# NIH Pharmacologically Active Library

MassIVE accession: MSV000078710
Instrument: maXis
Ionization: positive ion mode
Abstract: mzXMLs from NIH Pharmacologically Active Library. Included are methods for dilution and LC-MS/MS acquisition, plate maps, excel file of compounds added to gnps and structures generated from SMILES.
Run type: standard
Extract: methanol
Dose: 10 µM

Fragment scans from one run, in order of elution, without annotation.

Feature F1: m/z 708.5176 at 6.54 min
Product m/z|rel. int.
705.4230|0.341
693.3956|0.351
665.1829|0.532
663.4504|0.511
663.4174|0.489
607.3937|1.000
551.9594|0.383
551.3219|0.394
546.8929|0.330
537.4020|0.479
535.4245|0.362
499.4060|0.341
497.2866|0.309
496.2649|0.436
495.2625|0.702
488.1240|0.372
460.7884|0.341
441.3072|0.362
439.2129|0.500
431.7264|0.383
422.2509|0.479
419.8257|0.309
417.9145|0.298
384.1545|0.383
383.1253|0.383
373.3093|0.553
350.9952|0.372
327.0790|0.319
310.2046|0.500
307.1204|0.426
299.9530|0.330
217.0387|0.319
183.1008|0.468
134.9998|0.447
132.9847|0.319
104.0090|0.341

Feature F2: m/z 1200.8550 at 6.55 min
Product m/z|rel. int.
1182.5829|0.188
1061.4762|0.205
1006.4482|0.364
999.6216|0.176
920.9568|0.182
850.1169|0.165
767.5851|0.284
687.4338|0.170
687.4177|0.222
686.4463|0.744
685.4207|0.631
678.7259|0.176
618.9536|0.256
568.7173|0.307
544.8396|0.233
540.4515|0.267
539.3914|0.409
538.5099|0.188
538.4011|0.170
538.3605|0.205
538.1821|0.205
537.3931|1.000
537.3282|0.290
537.2452|0.182
536.8347|0.153
485.9629|0.193
456.5514|0.170
376.8672|0.182
371.1432|0.250
365.2013|0.324
362.9038|0.233
361.7369|0.182
309.2098|0.159
278.1779|0.324
232.9790|0.312
226.9517|0.216

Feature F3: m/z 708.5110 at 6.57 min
Product m/z|rel. int.
677.4039|0.750
664.4742|0.646
663.4280|0.979
658.0867|0.709
639.4214|0.667
627.4096|0.625
624.7253|1.000
608.3932|0.896
607.3854|0.542
591.3706|0.959
565.4229|0.709
552.3332|0.938
551.3325|0.855
515.8716|0.667
511.1900|0.875
506.3594|0.605
496.2566|0.521
495.2590|0.646
493.3749|0.521
483.7757|0.813
456.8871|0.625
452.7274|0.667
440.2205|0.563
440.1827|0.584
439.2939|0.917
439.2063|0.646
418.7650|0.709
391.9564|0.688
384.1315|0.917
382.0000|0.834
381.8094|0.855
350.9055|0.709
317.0847|0.709
286.8487|0.813
213.1098|0.542
110.0080|0.646

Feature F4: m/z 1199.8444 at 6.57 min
Product m/z|rel. int.
1138.6527|0.117
909.1737|0.162
787.0782|0.117
762.3275|0.198
749.9042|0.113
749.5663|0.130
688.4408|0.190
687.4380|0.125
686.5151|0.121
686.4639|0.445
685.5507|0.146
685.4347|0.988
680.6142|0.101
677.0154|0.113
649.0958|0.138
576.4178|0.202
541.4001|0.105
539.3948|0.130
538.3831|0.255
537.4402|0.190
537.3963|1.000
535.4103|0.121
534.5219|0.154
527.1893|0.097
490.7524|0.158
451.2760|0.146
448.8523|0.097
431.9908|0.142
390.9719|0.146
387.2461|0.194
381.0514|0.134
317.1060|0.263
302.0177|0.101
221.1542|0.255
118.9742|0.190
101.9770|0.166

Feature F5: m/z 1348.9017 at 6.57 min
Product m/z|rel. int.
1232.6128|0.064
1138.3505|0.078
1062.4484|0.050
1042.5609|0.072
1034.9082|0.042
1013.5825|0.050
1008.8293|0.060
979.7101|0.098
924.7169|0.074
894.3038|0.040
860.9852|0.058
788.9220|0.062
755.7365|0.066
704.4660|0.042
703.4679|0.068
701.3948|0.060
689.8777|0.048
688.4464|0.102
688.3886|0.060
687.4341|0.108
686.4407|0.470
685.5820|0.058
685.4332|1.000
685.2433|0.084
676.8393|0.048
655.0727|0.068
638.9887|0.129
633.2160|0.042
583.0358|0.066
555.9080|0.070
552.5016|0.090
369.9365|0.096
335.2388|0.042
226.9306|0.100

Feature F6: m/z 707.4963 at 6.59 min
Product m/z|rel. int.
707.4875|1.000
704.6664|0.187
687.4695|0.213
664.4595|0.258
627.1949|0.206
619.3342|0.342
607.3860|0.419
604.2164|0.206
581.6763|0.239
565.7066|0.226
558.0966|0.258
551.3256|0.239
534.1765|0.271
496.2669|0.471
495.8091|0.219
495.7781|0.290
495.2683|0.271
450.0504|0.206
441.7876|0.264
439.1959|0.239
413.2561|0.213
413.2159|0.258
408.8416|0.303
405.2437|0.239
398.8306|0.226
392.9932|0.219
383.1363|0.290
381.7820|0.277
379.9331|0.206
369.9286|0.239
349.2630|0.213
320.9131|0.174
314.8098|0.245
184.8770|0.252
172.0343|0.277
107.9654|0.264

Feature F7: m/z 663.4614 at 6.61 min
Product m/z|rel. int.
663.4620|0.557
608.3798|0.131
607.3854|0.345
590.8858|0.109
559.2587|0.116
553.1472|0.103
552.3287|0.218
551.3275|0.666
520.1251|0.086
497.2703|0.116
496.3412|0.120
496.2703|0.398
495.2635|1.000
489.1619|0.083
473.9586|0.088
440.2074|0.169
439.2033|0.538
404.1747|0.105
384.3023|0.101
384.1497|0.167
384.1382|0.176
383.1410|0.505
364.1709|0.088
363.1765|0.099
327.0757|0.413
306.0816|0.099
305.7771|0.116
299.0297|0.124
283.2698|0.092
258.1400|0.090
251.0513|0.124
219.2432|0.081
185.8634|0.107
183.0602|0.107
159.1162|0.092
158.0360|0.099

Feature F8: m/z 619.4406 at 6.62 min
Product m/z|rel. int.
619.4327|1.000
617.4437|0.108
616.4846|0.074
614.7759|0.049
537.2124|0.098
525.0754|0.126
506.7087|0.166
505.8309|0.086
488.1719|0.065
487.3148|0.172
468.2174|0.135
465.7143|0.105
458.5434|0.077
409.8806|0.098
404.8632|0.068
396.1403|0.111
385.1768|0.052
376.3068|0.068
368.0783|0.102
359.9030|0.105
338.8745|0.117
336.7930|0.105
334.1937|0.095
329.2384|0.123
311.1550|0.077
309.3250|0.163
300.8704|0.111
297.0230|0.141
280.9097|0.095
250.9447|0.117
235.9471|0.058
169.1256|0.132
163.1179|0.160
138.0749|0.068
129.9834|0.141
123.0839|0.102

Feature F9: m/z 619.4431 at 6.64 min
Product m/z|rel. int.
619.4374|1.000
617.8520|0.069
617.4534|0.149
617.3206|0.104
614.3422|0.090
610.0480|0.073
601.4267|0.160
601.2998|0.118
580.3384|0.073
575.5488|0.038
565.3238|0.090
552.2212|0.094
549.7451|0.059
524.2461|0.149
523.1666|0.118
518.7057|0.115
509.1358|0.181
496.7231|0.128
450.9719|0.049
433.1916|0.094
427.3745|0.153
355.1876|0.188
335.2062|0.083
328.1886|0.132
313.2477|0.174
276.8020|0.066
213.9912|0.146
186.0617|0.132

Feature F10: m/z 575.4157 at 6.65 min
Product m/z|rel. int.
575.4127|1.000
573.6118|0.031
573.3544|0.051
553.5316|0.145
542.0629|0.039
531.4756|0.077
523.6265|0.094
498.4012|0.087
488.3350|0.065
468.2135|0.056
466.7719|0.070
442.2149|0.073
437.7228|0.070
425.4962|0.068
412.8318|0.104
396.1961|0.085
386.1700|0.077
376.2067|0.082
372.0567|0.087
329.0076|0.077
321.2415|0.077
284.8399|0.092
259.0844|0.044
247.2163|0.085
233.1370|0.077
220.1254|0.090
206.9174|0.087
185.1641|0.090
158.9557|0.090
136.0571|0.099
126.0629|0.097
101.8786|0.068

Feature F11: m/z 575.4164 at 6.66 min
Product m/z|rel. int.
575.4154|1.000
572.3972|0.093
547.8290|0.126
545.7812|0.081
531.3932|0.098
530.8337|0.073
528.2917|0.126
511.8927|0.083
510.2729|0.101
492.7920|0.078
457.2066|0.126
414.3823|0.111
413.0544|0.083
406.0741|0.091
401.2794|0.091
355.3904|0.086
342.7993|0.093
342.2836|0.111
339.0545|0.091
331.2136|0.086
323.1387|0.096
315.1388|0.088
305.9114|0.116
273.1617|0.111
243.1122|0.083
242.9477|0.078
223.0617|0.086
216.8629|0.093
177.0913|0.081
175.0208|0.118
173.1170|0.098
145.0965|0.096
140.1432|0.134
131.1184|0.121
123.1150|0.118
46.0751|0.121

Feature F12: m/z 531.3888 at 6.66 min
Product m/z|rel. int.
531.3888|1.000
529.7886|0.113
524.3511|0.198
505.3303|0.176
493.3400|0.054
493.2826|0.077
462.9871|0.153
416.2400|0.131
391.1927|0.144
368.0520|0.158
357.7958|0.131
355.1578|0.189
349.7138|0.203
349.1631|0.176
328.7875|0.077
323.8654|0.216
317.2800|0.180
305.2086|0.162
305.1460|0.108
293.0782|0.158
267.1165|0.221
237.1321|0.176
232.0504|0.248
220.8644|0.045
203.9194|0.167
194.1042|0.234
161.0226|0.086
154.9092|0.081
143.0111|0.158
85.0789|0.180
61.9902|0.207

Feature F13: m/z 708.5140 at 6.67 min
Product m/z|rel. int.
678.9698|0.137
669.4711|0.157
663.4326|0.254
655.4249|0.208
610.1810|0.213
607.3970|0.218
607.3524|0.167
567.2186|0.193
553.3513|0.198
552.3543|0.239
552.3361|0.142
552.3186|0.310
551.3322|0.665
532.8441|0.157
519.7127|0.183
502.6762|0.137
496.2597|0.381
495.2556|1.000
440.2063|0.193
439.1980|0.376
409.4259|0.167
389.8908|0.157
385.1809|0.193
383.1605|0.249
381.2694|0.193
373.7556|0.244
330.8695|0.188
327.0899|0.152
324.1413|0.203
316.1289|0.157
300.0152|0.208
298.0362|0.193
222.1114|0.274
220.9384|0.223
169.0507|0.188
58.0632|0.193

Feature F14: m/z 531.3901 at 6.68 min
Product m/z|rel. int.
531.3850|1.000
529.6901|0.093
529.3488|0.064
527.0750|0.054
493.3616|0.052
487.8378|0.076
487.3148|0.085
479.4775|0.078
464.5425|0.078
435.2152|0.068
402.3602|0.112
401.1753|0.079
397.0877|0.072
360.0654|0.072
359.2048|0.058
347.1685|0.085
345.9272|0.079
323.0632|0.091
320.8669|0.056
317.7549|0.078
292.8462|0.070
291.1219|0.081
250.1728|0.093
247.1191|0.110
244.7532|0.078
220.9204|0.072
208.9953|0.060
193.1097|0.066
192.0739|0.060
190.9887|0.105
187.1436|0.103
183.2084|0.079
172.8969|0.072
160.8886|0.083
150.0893|0.068
106.0692|0.085

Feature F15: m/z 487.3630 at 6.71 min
Product m/z|rel. int.
487.3596|1.000
485.3622|0.067
485.2782|0.076
485.0925|0.071
456.9847|0.078
430.3045|0.072
419.2049|0.085
411.7362|0.056
401.3068|0.062
400.2748|0.051
394.3201|0.074
385.1494|0.063
376.8861|0.078
342.1027|0.062
306.3114|0.103
303.1856|0.056
294.8283|0.083
285.1824|0.080
266.0892|0.058
262.8589|0.058
257.8651|0.076
252.8969|0.056
245.1488|0.058
230.0865|0.058
219.7710|0.053
218.8926|0.065
215.7532|0.062
203.9390|0.085
189.0024|0.089
158.8627|0.067
149.0621|0.082
149.0271|0.082
147.1196|0.091
133.9779|0.063
101.9388|0.071
101.0245|0.072

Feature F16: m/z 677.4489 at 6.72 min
Product m/z|rel. int.
677.4394|1.000
674.5988|0.320
663.4409|0.258
650.2521|0.305
637.4097|0.297
607.3881|0.508
572.1250|0.312
560.5868|0.242
552.3364|0.336
551.3312|0.469
501.5784|0.305
496.2588|0.352
495.2623|0.742
473.2741|0.328
451.3181|0.250
440.1785|0.359
439.2421|0.312
439.1932|0.695
420.0815|0.344
419.7634|0.320
409.2361|0.367
409.1194|0.312
383.1371|0.312
375.2766|0.352
327.1507|0.359
327.0786|0.250
315.8631|0.312
261.1611|0.391
251.0550|0.289
249.1618|0.461
221.1186|0.352
207.1406|0.250
198.1231|0.242
197.0571|0.305
158.9631|0.320
118.0965|0.266

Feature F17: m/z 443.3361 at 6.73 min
Product m/z|rel. int.
443.3340|1.000
434.2484|0.068
434.1654|0.074
396.0137|0.065
353.6898|0.084
353.6583|0.074
353.1823|0.071
352.6713|0.189
339.9490|0.066
326.1077|0.065
324.2306|0.059
311.3798|0.084
311.0252|0.065
310.0326|0.065
283.0388|0.063
273.0464|0.072
265.0644|0.060
248.0838|0.057
246.0191|0.063
222.0134|0.060
216.0194|0.072
215.0405|0.060
214.1542|0.083
203.0391|0.077
192.9052|0.077
191.1383|0.068
160.1121|0.060
149.1423|0.092
141.9846|0.068
135.0097|0.060
132.0795|0.077
132.0063|0.059
123.0840|0.078
115.0025|0.077
93.9299|0.069
58.9843|0.063

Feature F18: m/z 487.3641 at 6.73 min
Product m/z|rel. int.
485.1074|0.537
473.3177|0.761
469.9548|0.537
457.3680|0.149
442.3110|0.418
430.9697|0.254
403.2311|0.418
396.0097|0.522
386.1737|0.552
383.1562|0.612
376.1641|0.642
361.2296|0.612
360.0995|0.403
357.0392|0.477
354.8012|0.582
333.0160|0.179
320.6887|1.000
319.2184|0.254
317.2975|0.612
315.0219|0.448
304.9094|0.299
303.7844|0.224
303.6907|0.164
303.3024|0.209
290.7961|0.492
290.7417|0.284
264.8732|0.477
238.9436|0.448
215.1806|0.895
208.0239|0.418
204.9238|0.507
155.0206|0.179
131.0864|0.657
91.9459|0.433

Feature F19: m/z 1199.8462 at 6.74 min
Product m/z|rel. int.
1041.3018|0.125
997.5832|0.183
943.9720|0.129
928.1943|0.158
901.1260|0.179
742.0004|0.117
739.7954|0.188
687.4398|0.142
686.4399|0.500
685.4322|0.858
664.4486|0.137
604.3342|0.162
541.0067|0.112
540.3865|0.125
539.4031|0.462
539.3622|0.162
538.3975|0.700
538.3501|0.171
538.2787|0.208
538.2095|0.121
537.6002|0.117
537.3923|1.000
525.5409|0.142
509.3826|0.117
500.9770|0.167
496.2660|0.150
493.2689|0.179
429.1083|0.171
407.2698|0.200
392.9658|0.129
369.1675|0.142
350.8906|0.137
328.8414|0.133
272.7143|0.125
213.9503|0.188
158.9557|0.150

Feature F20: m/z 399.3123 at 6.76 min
Product m/z|rel. int.
399.3066|1.000
366.1601|0.072
359.2123|0.102
352.6898|0.125
269.2152|0.155
265.8328|0.128
263.1430|0.152
256.8657|0.119
255.9765|0.099
253.1692|0.096
250.0721|0.081
244.8996|0.102
224.1358|0.155
217.1030|0.116
212.1462|0.107
191.1372|0.099
189.0106|0.149
150.8902|0.099
124.0907|0.170
122.0989|0.045
117.0305|0.081
66.0053|0.075

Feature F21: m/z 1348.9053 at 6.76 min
Product m/z|rel. int.
1155.1664|0.049
1058.6887|0.047
934.8701|0.048
704.4469|0.044
688.4518|0.060
687.5323|0.069
687.4390|0.371
686.4377|0.705
685.5265|0.068
685.4323|1.000
685.0140|0.042
684.5712|0.046
665.4800|0.049
659.8135|0.047
622.3397|0.044
594.3599|0.047
560.6058|0.043
517.6270|0.046
506.7446|0.041
482.8304|0.044
471.4228|0.042
431.5276|0.042
395.2218|0.041
391.2198|0.049
322.2874|0.042

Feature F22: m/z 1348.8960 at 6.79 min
Product m/z|rel. int.
687.4495|0.209
686.4377|0.493
685.4350|1.000

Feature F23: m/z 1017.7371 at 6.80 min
Product m/z|rel. int.
899.7224|0.136
711.6050|0.108
686.4412|0.591
685.4362|0.365
663.4792|0.115
591.7668|0.115
569.3911|0.154
567.7253|0.158
566.4266|0.133
537.4062|0.125
531.7690|0.133
530.1135|0.125
514.8911|0.161
495.3441|0.111
483.0536|0.118
474.4571|0.111
441.8171|0.115
431.0275|0.133
371.2200|0.161
356.2874|0.488
356.2197|0.122
356.0883|0.111
355.2817|1.000
354.2241|0.118
352.3199|0.108
352.1070|0.115
337.8788|0.111
336.2928|0.115
335.2899|0.161
301.0776|0.133
269.8851|0.158
268.8137|0.118
218.9192|0.125
151.1495|0.118
133.9849|0.179
117.0025|0.165

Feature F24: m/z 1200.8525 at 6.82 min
Product m/z|rel. int.
1159.6024|0.082
1156.8253|0.069
901.9391|0.071
794.8145|0.069
785.6388|0.073
778.6143|0.089
703.4027|0.065
694.7432|0.088
687.4630|0.067
687.4448|0.076
686.4363|0.313
685.6019|0.060
685.4365|0.231
683.8273|0.074
627.2133|0.065
615.9467|0.069
610.7562|0.071
569.3582|0.065
557.3452|0.089
540.4238|0.095
540.3775|0.067
539.3928|0.106
538.3964|0.302
538.3160|0.084
537.9466|0.071
537.3970|1.000
488.7750|0.063
488.1943|0.063
474.9041|0.063
374.2982|0.058
278.1348|0.060
197.0350|0.095
184.1931|0.082
175.0287|0.102
129.9858|0.061
56.9268|0.076

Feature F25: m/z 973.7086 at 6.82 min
Product m/z|rel. int.
857.9166|0.125
790.7236|0.196
770.1403|0.136
727.7515|0.174
718.5991|0.121
686.4467|0.268
685.6502|0.109
685.4432|0.506
677.8239|0.121
595.6712|0.102
551.3236|0.106
539.4756|0.196
421.1718|0.109
385.1733|0.219
351.0959|0.136
315.0963|0.136
314.2560|0.132
313.1994|0.143
313.1868|0.200
312.2646|0.230
311.2572|1.000
311.2009|0.151
309.1357|0.147
308.6885|0.128
308.1922|0.109
307.1623|0.117
306.8240|0.155
305.3058|0.117
289.1660|0.189
201.9941|0.125
201.7876|0.143
167.1874|0.253
161.1161|0.162
151.8723|0.174
149.0987|0.185
135.0029|0.223

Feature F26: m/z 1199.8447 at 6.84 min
Product m/z|rel. int.
808.8768|0.106
765.7341|0.060
690.3336|0.060
687.4448|0.083
686.4849|0.061
686.4366|0.189
685.6508|0.055
685.5283|0.056
685.4312|0.305
685.2808|0.063
685.2339|0.085
684.5672|0.063
656.3427|0.091
654.7273|0.055
646.6903|0.076
576.6768|0.063
541.8873|0.055
540.4022|0.058
539.9662|0.070
539.3914|0.106
538.4008|0.388
537.3922|1.000
537.3357|0.083
537.1857|0.061
534.9138|0.060
482.7963|0.066
468.7912|0.083
466.8970|0.058
429.6822|0.083
385.1931|0.056
294.9588|0.055
270.1635|0.061
247.9619|0.065
226.9499|0.075
150.9002|0.078
132.9871|0.055

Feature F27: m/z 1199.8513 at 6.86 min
Product m/z|rel. int.
1059.2731|0.070
1004.0885|0.056
980.7145|0.064
964.5201|0.062
933.2654|0.077
798.6238|0.056
715.7584|0.073
688.4416|0.058
687.4463|0.097
686.4442|0.267
685.7808|0.053
685.4378|0.358
685.1242|0.067
619.8554|0.064
558.8171|0.088
540.3945|0.096
539.4003|0.146
538.3950|0.610
538.3406|0.055
538.2885|0.058
537.8038|0.070
537.3943|1.000
533.9842|0.059
508.5973|0.096
471.3327|0.061
437.7772|0.056
417.1623|0.058
392.3155|0.065
357.1448|0.070
350.8686|0.076
335.8773|0.053
323.1710|0.083
270.1994|0.055
166.9817|0.058
128.9509|0.064
120.9888|0.085

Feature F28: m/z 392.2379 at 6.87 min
Product m/z|rel. int.
390.2682|0.311
361.1127|0.377
350.2314|0.330
329.0691|0.226
320.2294|0.311
307.0752|0.340
287.0391|0.264
259.1711|0.198
248.9846|0.472
227.0238|0.406
225.1115|0.321
208.9495|0.415
206.0081|0.141
196.1142|0.415
186.9833|0.340
149.0186|1.000
121.0895|0.415
121.0325|0.387

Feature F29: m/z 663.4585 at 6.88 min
Product m/z|rel. int.
609.3845|0.071
608.3977|0.118
607.3812|0.072
553.3349|0.061
552.3326|0.199
551.3272|0.451
497.2738|0.090
496.2701|0.303
495.2638|0.974
441.2022|0.091
440.2048|0.465
439.2028|1.000
385.1369|0.087
384.1431|0.171
383.1412|0.666
363.1700|0.063
328.0847|0.096
327.0750|0.454
307.1097|0.093
251.0448|0.096

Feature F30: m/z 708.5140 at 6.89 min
Product m/z|rel. int.
680.3647|0.154
667.5764|0.145
664.4547|0.361
663.4413|0.245
620.3749|0.170
619.4060|0.162
609.3965|0.149
608.4050|0.311
607.4448|0.170
607.3834|0.328
553.3326|0.145
551.3312|0.448
496.2809|0.224
495.2635|1.000
494.8037|0.237
490.2409|0.145
486.2564|0.166
470.4509|0.228
440.7508|0.158
440.2065|0.490
439.2035|0.374
438.0431|0.141
419.8041|0.220
392.3307|0.187
383.1339|0.154
373.2128|0.149
371.1652|0.183
363.1650|0.149
327.0797|0.315
307.0948|0.183
288.9220|0.145
281.0398|0.149
232.9484|0.166
139.0660|0.154
117.1037|0.257
115.0729|0.141
